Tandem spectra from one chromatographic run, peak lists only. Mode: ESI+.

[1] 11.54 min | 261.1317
137.909	7
148.090	12
165.074	5
177.982	13
189.097	15
229.093	14
232.139	16
233.863	9
238.880	11
261.133	100

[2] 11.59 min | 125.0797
80.050	9
112.952	8
115.965	19
125.082	100

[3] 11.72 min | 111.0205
78.999	28
80.000	23
88.006	83
89.003	16
93.004	24
97.011	100
100.009	35
101.012	24
102.957	16
106.015	39
107.015	16

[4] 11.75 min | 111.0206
79.000	50
83.996	23
88.004	100
89.003	35
97.010	60
98.008	73
100.012	68
106.013	56
109.015	17
111.017	39

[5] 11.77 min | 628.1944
149.047	16
223.065	56
225.042	33
226.043	30
266.994	29
281.049	31
285.005	22
299.059	32
300.066	34
355.071	89
356.072	30
357.064	18
359.030	21
371.101	100
372.097	29
373.100	16
429.090	26
445.120	38

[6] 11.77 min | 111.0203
78.998	34
88.005	41
89.003	44
93.001	38
97.010	100
98.007	18
100.012	55
106.017	43
109.018	17

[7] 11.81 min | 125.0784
84.064	8
97.049	11
97.955	6
115.961	13
116.970	12
125.082	100

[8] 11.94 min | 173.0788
130.057	23
130.932	11
147.877	5
157.109	10
173.078	100

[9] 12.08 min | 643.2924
170.105	2
221.118	2
284.293	2
308.307	2
313.303	2
327.212	2
455.116	2
473.921	2
521.872	3
577.492	2
622.316	3
636.954	2
640.050	2
640.515	2
640.571	2
640.914	4
641.518	22
643.295	100

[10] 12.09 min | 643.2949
149.131	2
151.149	2
172.057	2
183.208	2
227.202	2
235.057	2
279.183	2
280.117	3
346.163	2
416.334	2
459.835	2
566.263	2
623.310	2
623.505	2
640.266	2
640.907	2
641.511	17
643.295	100

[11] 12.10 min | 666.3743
87.042	13
147.066	17
223.055	24
264.276	18
279.114	14
433.150	17
509.174	30
510.194	26
551.335	14
621.101	16
621.306	83
622.313	38
623.312	14
663.414	25
664.397	16
664.442	16
664.508	25
666.367	100

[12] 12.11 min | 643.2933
136.115	5
193.158	4
206.081	5
224.062	5
239.164	4
257.212	4
283.260	4
284.115	4
296.277	5
307.310	5
337.279	4
343.697	5
375.172	4
563.530	4
639.644	4
640.541	9
641.514	66
643.297	100

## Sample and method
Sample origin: Mus musculus
Acquired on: maXis
Sample: health: autism spectrum disorder model
Data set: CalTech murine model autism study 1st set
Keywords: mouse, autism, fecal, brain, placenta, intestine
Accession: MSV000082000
